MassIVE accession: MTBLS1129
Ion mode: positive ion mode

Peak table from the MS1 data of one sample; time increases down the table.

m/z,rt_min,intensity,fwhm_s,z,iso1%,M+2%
666.481,7.59,7.5e3,4,-,-,-
730.539,7.60,4.7e4,23,-,-,-
480.345,7.60,2.4e4,3,1,21,-
502.328,7.60,6.8e3,5,-,-,-
271.279,7.60,6.2e3,3,-,-,-
427.304,7.60,6.1e3,40,-,-,-
793.558,7.60,6.0e3,3,-,-,-
368.426,7.61,5.6e4,3,1,22,3
282.277,7.62,3.5e4,3,1,16,-
313.272,7.62,2.7e4,3,1,18,-
237.219,7.62,1.4e4,3,-,-,-
425.286,7.62,1.2e4,3,1,24,-
544.375,7.63,7.4e3,4,1,33,-
745.568,7.65,6.2e3,2,-,-,-
733.556,7.65,6.0e3,10,-,-,-
387.182,7.66,2.8e4,3,1,21,34
369.210,7.66,1.8e4,3,1,21,-
375.227,7.66,2.6e4,3,1,20,-
621.440,7.67,1.0e4,23,1,23,-
319.195,7.68,2.7e4,3,1,19,-
343.286,7.68,1.2e4,17,-,-,-
546.485,7.68,1.0e4,9,1,33,-
175.147,7.68,9.6e3,3,-,-,-
163.148,7.68,5.9e3,3,-,-,-
259.242,7.68,5.6e3,3,-,-,-
766.555,7.69,5.4e4,2,-,-,-
281.247,7.69,4.4e4,3,-,-,-
804.839,7.69,3.2e4,3,1,5,4
802.535,7.69,2.9e4,3,1,36,-
767.548,7.69,2.1e4,3,-,-,-
794.590,7.69,1.9e4,3,1,26,53
762.601,7.69,1.9e4,4,-,-,-
792.562,7.69,1.6e4,4,1,50,-
413.267,7.69,1.4e4,31,1,21,-
723.499,7.69,1.2e4,3,-,-,-
301.075,7.69,9.1e3,30,1,22,-
161.132,7.69,8.6e3,3,-,-,-
848.537,7.69,8.5e3,3,1,28,-
666.478,7.69,8.4e3,4,1,35,-
742.547,7.69,8.2e3,4,-,-,-
344.239,7.69,7.7e3,4,1,32,19
179.142,7.69,7.3e3,3,-,-,-
725.830,7.69,7.2e3,2,-,-,-
465.236,7.69,7.2e3,3,-,-,-
193.157,7.69,7.1e3,3,-,-,-
783.070,7.69,7.0e3,3,-,-,-
207.172,7.69,6.6e3,3,-,-,-
808.870,7.69,6.2e3,3,-,-,-
360.221,7.69,6.0e3,4,-,-,-
133.100,7.69,6.0e3,2,-,-,-
221.227,7.69,5.4e3,3,-,-,-
778.820,7.69,5.3e3,2,-,-,-
768.577,7.69,5.6e4,3,1,30,-
850.550,7.69,2.5e4,3,1,35,17
325.211,7.69,2.4e4,3,1,15,-
872.535,7.69,2.3e4,3,1,45,16
820.523,7.69,2.2e4,4,1,41,-
854.564,7.69,1.9e4,3,1,43,-
335.165,7.69,1.8e4,4,1,19,-
745.477,7.69,1.1e4,3,-,-,-
846.526,7.69,1.1e4,4,1,37,-
876.569,7.69,9.6e3,3,1,40,-
728.560,7.69,8.9e3,2,-,-,-
814.567,7.69,8.8e3,3,1,28,-
856.575,7.69,8.5e3,3,1,29,24
639.387,7.69,8.5e3,3,1,38,56
189.163,7.69,8.1e3,3,-,-,-
707.374,7.69,7.9e3,3,-,-,-
393.198,7.69,7.6e3,3,1,20,-
344.243,7.69,7.4e3,3,1,33,20
149.131,7.69,6.8e3,3,-,-,-
147.116,7.69,6.3e3,3,-,-,-
718.551,7.69,6.2e3,9,-,-,-
824.550,7.69,5.8e3,5,-,-,-
361.234,7.70,1.4e4,44,1,23,-
583.324,7.70,9.9e3,12,-,-,-
341.160,7.70,5.9e3,4,-,-,-
406.263,7.70,5.3e3,43,-,-,-
565.313,7.71,6.1e3,14,-,-,-
537.340,7.71,2.4e4,31,-,-,-
265.250,7.71,1.4e4,3,-,-,-
626.395,7.71,5.3e3,22,-,-,-
339.290,7.72,2.9e4,3,1,22,-
623.315,7.72,1.8e4,17,1,26,-
357.299,7.72,1.5e4,3,-,-,-
340.291,7.72,5.6e3,4,-,-,-
353.265,7.73,6.9e3,3,-,-,-
492.347,7.78,7.4e3,4,-,-,-
369.336,7.79,5.6e3,3,1,26,-
554.317,7.79,5.3e3,3,-,-,-
210.128,7.79,8.1e3,3,-,-,-
229.139,7.79,7.2e3,17,-,-,-
217.104,7.79,6.7e3,13,-,-,-
796.513,7.79,5.6e3,6,-,-,-
621.439,7.80,1.1e4,39,1,25,-
552.402,7.80,4.6e4,3,1,23,-
574.384,7.80,2.2e4,3,1,28,-
512.501,7.81,2.4e4,3,1,33,6
331.263,7.81,4.4e4,2,1,20,-
375.227,7.82,2.2e4,3,1,21,-
194.153,7.82,1.7e4,104,-,-,-
387.183,7.82,8.6e3,3,1,19,40
357.299,7.82,4.3e4,3,1,18,-
265.253,7.82,3.1e4,3,-,-,-
762.592,7.82,1.9e4,7,-,-,-
441.249,7.82,5.9e3,3,-,-,-
733.557,7.82,5.5e3,14,-,-,-
379.282,7.83,3.2e4,3,1,18,-
537.361,7.83,3.0e4,1,-,-,-
484.472,7.83,1.3e4,3,1,32,-
247.241,7.83,1.0e4,3,-,-,-
358.300,7.83,8.6e3,3,-,-,-
518.360,7.83,6.9e3,3,1,26,-
395.350,7.83,5.2e3,4,1,34,-
558.352,7.83,4.4e4,4,1,24,-
580.336,7.83,6.3e3,4,-,-,-
165.990,7.84,1.1e4,97,-,-,-
197.173,7.85,2.2e4,69,-,-,-
578.418,7.85,2.2e4,4,1,27,-
600.400,7.85,1.3e4,3,1,29,-
494.317,7.85,8.3e3,35,-,-,-
804.839,7.85,7.3e3,4,-,-,-
229.142,7.85,6.5e3,3,-,-,-
769.581,7.85,6.3e3,12,-,-,-
271.242,7.85,5.3e3,2,-,-,-
766.546,7.85,2.9e4,9,-,-,-
351.226,7.85,2.1e4,3,1,18,-
289.254,7.85,1.8e4,2,1,21,-
767.563,7.85,9.5e3,2,-,-,-
345.212,7.85,9.3e3,2,-,-,-
814.569,7.85,5.9e3,12,1,29,-
538.344,7.86,6.9e3,29,1,36,-
355.072,7.87,7.4e3,3,-,-,-
371.100,7.87,9.3e3,2,1,32,-
355.067,7.87,7.8e3,2,1,33,-
196.312,7.87,6.0e3,44,-,-,-
559.131,7.88,1.2e4,3,1,47,36
718.550,7.88,6.0e3,3,-,-,-
91.504,7.88,1.6e4,25,-,-,-
665.466,7.88,7.4e3,77,-,-,-
867.540,7.89,1.4e4,33,-,-,-
890.527,7.89,6.5e3,25,-,-,-
99.513,7.90,1.1e4,24,-,-,-
217.104,7.90,7.2e3,1,-,-,-
577.413,7.90,1.4e4,81,-,-,-
533.387,7.90,1.2e4,65,-,-,-
427.305,7.90,6.0e3,56,-,-,-
141.983,7.91,3.3e4,26,-,-,-
488.358,7.91,3.1e4,69,-,-,-
98.961,7.91,1.7e4,25,1,9,-
889.526,7.91,1.4e4,32,-,-,-
834.599,7.91,8.4e3,7,-,-,-
90.507,7.91,4.0e4,25,-,-,-
236.073,7.92,5.6e3,3,-,-,-
868.543,7.92,5.2e3,21,-,-,-
229.139,7.92,7.6e3,4,-,-,-
184.985,7.93,1.6e4,24,-,-,-
863.507,7.93,5.5e3,23,1,55,-
893.558,7.93,5.3e3,16,-,-,-
489.361,7.94,7.9e3,69,-,-,-
229.142,7.94,7.7e3,7,-,-,-
217.104,7.94,7.2e3,3,-,-,-
143.959,7.95,9.5e3,25,-,-,-
472.363,7.95,6.7e3,15,-,-,-
428.333,7.95,6.7e3,13,-,-,-
489.357,7.95,7.5e3,3,1,23,-
186.981,7.95,6.1e3,25,-,-,-
562.387,7.96,8.9e3,4,1,37,-
343.285,7.96,7.9e3,12,-,-,-
279.092,7.96,2.3e4,88,-,-,-
584.370,7.96,5.6e3,5,1,29,-
538.331,7.98,1.5e4,3,-,-,-
140.996,7.98,1.4e4,33,-,-,-
667.562,7.98,5.3e3,3,1,50,-
142.988,7.98,5.8e3,25,-,-,-
166.106,7.98,5.6e3,6,-,-,-
307.262,7.99,7.7e3,3,1,20,-
332.334,8.01,1.3e4,2,-,-,-
310.311,8.01,7.1e3,2,-,-,-
241.883,8.01,7.0e3,2,-,-,-
393.211,8.01,6.6e3,2,-,-,-
256.262,8.01,5.9e3,1,-,-,-
377.243,8.01,2.7e4,2,1,19,-
389.197,8.01,2.6e4,3,1,20,36
731.525,8.01,6.7e3,8,-,-,-
387.197,8.01,5.9e3,3,1,20,-
542.359,8.02,3.8e4,3,1,23,-
675.542,8.02,3.4e4,14,1,36,-
184.073,8.02,1.8e4,60,-,-,-
496.373,8.02,1.1e4,5,-,-,-
767.566,8.02,1.1e4,5,-,-,-
199.188,8.02,9.1e3,87,-,-,-
564.338,8.02,6.2e3,3,-,-,-
518.356,8.02,6.0e3,5,1,24,-
762.593,8.02,2.3e4,15,-,-,-
760.864,8.02,9.9e3,26,-,-,-
745.567,8.02,8.1e3,24,-,-,-
718.565,8.03,6.5e3,4,-,-,-
229.139,8.03,8.0e3,11,-,-,-
603.534,8.03,6.7e3,12,1,35,-
718.550,8.03,6.4e3,13,-,-,-
706.586,8.03,5.6e3,31,-,-,-
540.534,8.04,2.1e4,3,1,32,-
560.407,8.04,6.0e3,7,1,44,-
217.104,8.05,6.7e3,9,-,-,-
734.583,8.07,7.6e3,14,-,-,-
564.438,8.08,6.5e3,4,1,27,-
236.070,8.08,6.4e3,12,-,-,-
395.219,8.09,2.8e4,3,1,19,36
702.557,8.10,1.1e4,17,-,-,-
762.599,8.10,1.7e4,10,-,-,-
891.537,8.10,5.3e3,23,1,39,-
546.390,8.13,1.8e4,4,1,33,8
568.371,8.14,8.5e3,4,1,36,-
283.261,8.14,6.2e3,3,-,-,-
865.523,8.14,5.4e3,35,1,61,-
493.313,8.14,4.7e4,49,1,22,-
697.523,8.14,4.5e4,3,1,36,7
788.560,8.14,4.1e4,2,1,41,34
265.253,8.14,3.9e4,4,1,19,-
581.366,8.14,3.2e4,10,1,28,6
405.261,8.14,2.6e4,82,-,-,-
850.551,8.14,2.2e4,4,1,34,20
802.533,8.14,2.1e4,3,1,28,-
834.595,8.14,2.0e4,3,1,32,27
872.534,8.14,1.8e4,3,1,40,-
339.182,8.14,1.5e4,4,1,19,34
798.539,8.14,1.5e4,27,-,-,-
413.266,8.14,1.4e4,15,1,25,-
764.541,8.14,1.3e4,3,1,29,-
745.477,8.14,1.2e4,3,-,-,-
742.551,8.14,9.0e3,12,-,-,-
876.568,8.14,8.6e3,4,1,40,27
425.213,8.14,8.0e3,61,-,-,-
378.206,8.14,7.8e3,4,1,24,-
666.479,8.14,7.6e3,21,1,38,17
247.241,8.14,7.2e3,3,-,-,-
359.241,8.14,6.5e3,31,-,-,-
816.582,8.14,6.2e3,3,-,-,-
771.495,8.14,6.1e3,8,1,52,21
713.442,8.14,5.7e3,11,-,-,-
778.820,8.14,5.5e3,2,-,-,-
537.341,8.15,4.1e4,15,1,24,-
449.288,8.15,3.9e4,67,1,23,-
804.839,8.15,3.8e4,3,1,7,-
780.831,8.15,3.1e4,3,1,6,-
767.549,8.15,2.9e4,3,-,-,-
792.562,8.15,2.6e4,3,1,32,-
740.529,8.15,2.3e4,3,1,63,-
794.589,8.15,2.2e4,3,1,28,56
701.558,8.15,2.2e4,15,-,-,-
806.854,8.15,2.1e4,3,-,-,-
625.392,8.15,2.1e4,14,1,31,8
380.208,8.15,2.0e4,4,1,22,36
814.569,8.15,1.6e4,3,1,37,-
822.529,8.15,1.5e4,6,1,35,-
854.563,8.15,1.3e4,3,-,-,-
783.072,8.15,1.2e4,2,-,-,-
808.867,8.15,1.2e4,2,-,-,-
681.574,8.15,1.2e4,3,1,45,10
874.550,8.15,1.2e4,4,1,33,-
856.575,8.15,1.1e4,3,1,34,19
725.830,8.15,8.8e3,2,-,-,-
846.530,8.15,8.6e3,7,1,36,-
357.137,8.15,7.9e3,73,-,-,-
721.471,8.15,7.7e3,3,-,-,-
747.483,8.15,7.4e3,3,-,-,-
473.264,8.15,5.4e3,8,1,22,-
750.534,8.15,5.3e3,38,1,33,-
848.536,8.15,1.5e4,4,1,33,-
824.548,8.15,5.7e3,4,-,-,-
651.565,8.16,8.4e3,3,1,41,-
136.021,8.18,6.1e3,169,-,-,-
383.203,8.19,1.0e4,22,-,-,-
512.504,8.19,6.1e3,5,1,36,-
745.564,8.19,5.7e3,5,-,-,-
734.564,8.21,8.6e3,18,-,-,-
770.575,8.21,5.8e3,3,-,-,-
310.309,8.22,2.8e4,4,1,20,-
236.070,8.22,6.8e3,7,-,-,-
284.295,8.22,3.2e4,4,1,18,-
217.107,8.22,6.7e3,3,-,-,-
494.565,8.23,8.6e3,4,1,35,-
473.299,8.23,8.5e3,3,1,26,-
451.317,8.23,8.1e3,3,-,-,-
166.104,8.23,5.5e3,11,-,-,-
217.104,8.24,6.7e3,2,-,-,-
166.107,8.24,5.3e3,2,-,-,-
236.073,8.24,6.8e3,3,-,-,-
359.240,8.26,7.0e3,37,-,-,-
354.285,8.27,7.8e3,81,1,24,-
236.070,8.28,6.7e3,9,-,-,-
762.598,8.29,1.1e4,9,-,-,-
336.325,8.29,7.7e3,3,1,26,-
768.577,8.31,6.3e3,9,-,-,-
733.555,8.32,1.8e4,36,-,-,-
166.104,8.33,6.4e3,17,-,-,-
229.139,8.35,8.4e3,19,-,-,-
621.438,8.37,5.3e3,16,-,-,-
341.305,8.37,9.0e3,3,-,-,-
708.503,8.42,1.0e4,15,-,-,-
762.588,8.42,7.6e3,6,-,-,-
261.130,8.42,7.0e3,96,-,-,-
522.596,8.43,1.0e4,4,1,42,8
299.138,8.43,5.6e3,3,-,-,-
663.452,8.43,1.4e4,9,-,-,-
685.433,8.44,6.2e3,13,-,-,-
746.599,8.45,5.7e3,5,-,-,-
737.518,8.46,5.3e3,3,1,40,-
693.485,8.48,7.0e3,2,1,40,13
688.534,8.48,1.5e4,4,1,40,12
693.492,8.50,7.3e3,5,-,-,-
644.508,8.50,1.7e4,4,-,-,-
209.203,8.51,2.5e4,2,-,-,-
332.331,8.51,1.3e4,2,-,-,-
241.885,8.51,9.9e3,2,-,-,-
280.097,8.51,7.3e3,2,-,-,-
649.463,8.51,1.4e4,4,1,36,9
561.413,8.52,2.8e4,4,1,31,6
605.438,8.52,2.3e4,3,1,36,-
600.482,8.52,2.2e4,3,1,31,6
645.516,8.52,5.9e3,4,1,27,-
517.386,8.52,1.7e4,4,1,34,6
556.456,8.52,1.6e4,4,-,-,-
473.359,8.53,6.0e3,3,1,26,-
762.598,8.55,6.7e3,6,-,-,-
236.073,8.58,5.8e3,3,-,-,-
391.283,8.59,4.5e4,3,1,24,8
149.023,8.59,1.1e4,3,-,-,-
413.470,8.59,9.1e3,2,-,-,-
236.070,8.60,5.8e3,3,-,-,-
166.101,8.65,5.5e3,10,-,-,-
220.023,8.65,5.7e3,37,1,15,-
550.629,8.66,7.1e3,4,1,39,9
234.040,8.67,1.9e4,151,-,-,-
166.105,8.67,5.6e3,6,-,-,-
217.104,8.74,5.8e3,17,-,-,-
229.142,8.81,5.2e3,3,-,-,-
166.104,8.82,5.3e3,14,-,-,-
312.324,8.83,7.9e3,4,-,-,-
520.507,8.90,9.8e3,7,1,36,7
761.591,8.90,7.1e3,2,-,-,-
304.302,9.00,4.3e4,2,-,-,-
312.321,9.00,7.3e3,1,-,-,-
732.556,9.12,5.3e3,3,-,-,-
149.931,9.39,1.5e4,83,1,3,-
229.142,9.48,7.1e3,4,-,-,-
261.130,9.49,6.5e3,29,-,-,-
332.336,9.50,1.8e4,3,-,-,-
338.345,9.50,1.2e4,2,-,-,-
212.073,9.50,5.9e3,2,-,-,-
147.931,9.52,1.6e4,83,-,-,-
229.139,9.53,7.9e3,43,-,-,-
531.406,9.55,2.8e4,4,-,-,-
532.401,9.56,1.0e4,3,1,33,-
220.023,9.69,5.2e3,4,-,-,-
217.104,9.84,1.0e4,24,-,-,-
782.558,9.93,6.3e3,3,-,-,-
209.201,10.00,2.0e4,1,-,-,-
338.344,10.00,1.2e4,2,-,-,-
316.933,10.00,9.3e3,2,-,-,-
167.993,10.00,8.7e3,1,-,-,-
220.023,10.01,5.8e3,25,-,-,-
229.139,10.02,9.5e3,24,-,-,-
279.092,10.02,9.4e3,50,1,20,-
123.091,10.09,1.5e4,145,-,-,-
518.493,10.14,5.9e3,5,-,-,-
558.485,10.15,8.2e3,5,-,-,-
429.373,10.20,4.6e4,4,1,44,10
166.104,10.22,7.3e3,70,-,-,-
279.092,10.25,9.5e3,32,1,18,-
236.070,10.27,5.8e3,4,-,-,-
236.073,10.39,5.9e3,7,-,-,-
229.139,10.40,8.3e3,12,-,-,-
220.023,10.46,6.0e3,2,-,-,-
216.918,10.50,2.5e4,3,-,-,-
338.343,10.50,1.0e4,1,-,-,-
393.211,10.50,9.3e3,2,-,-,-
370.357,10.50,9.2e3,2,-,-,-
280.098,10.50,8.1e3,2,-,-,-
310.312,10.50,7.9e3,1,-,-,-
167.994,10.50,7.0e3,2,-,-,-
316.930,10.50,6.0e3,2,-,-,-
111.091,10.51,1.6e4,4,1,9,-
138.102,10.51,9.9e3,77,-,-,-
150.101,10.51,7.2e3,15,-,-,-
166.108,10.51,1.2e4,2,-,-,-
109.075,10.51,6.7e3,146,-,-,-
125.084,10.52,2.7e4,145,-,-,-
124.200,10.52,1.7e4,4,-,-,-
97.075,10.52,1.0e4,4,-,-,-
102.128,10.55,2.8e4,6,1,8,-
197.172,10.55,1.1e4,15,-,-,-
185.114,10.56,1.1e4,5,-,-,-
218.151,10.56,5.8e3,2,-,-,-
413.266,10.58,5.3e4,3,1,21,-
147.103,10.58,4.1e4,2,-,-,-
106.059,10.58,2.9e4,1,-,-,-
361.234,10.58,2.1e4,3,-,-,-
145.263,10.58,1.4e4,1,-,-,-
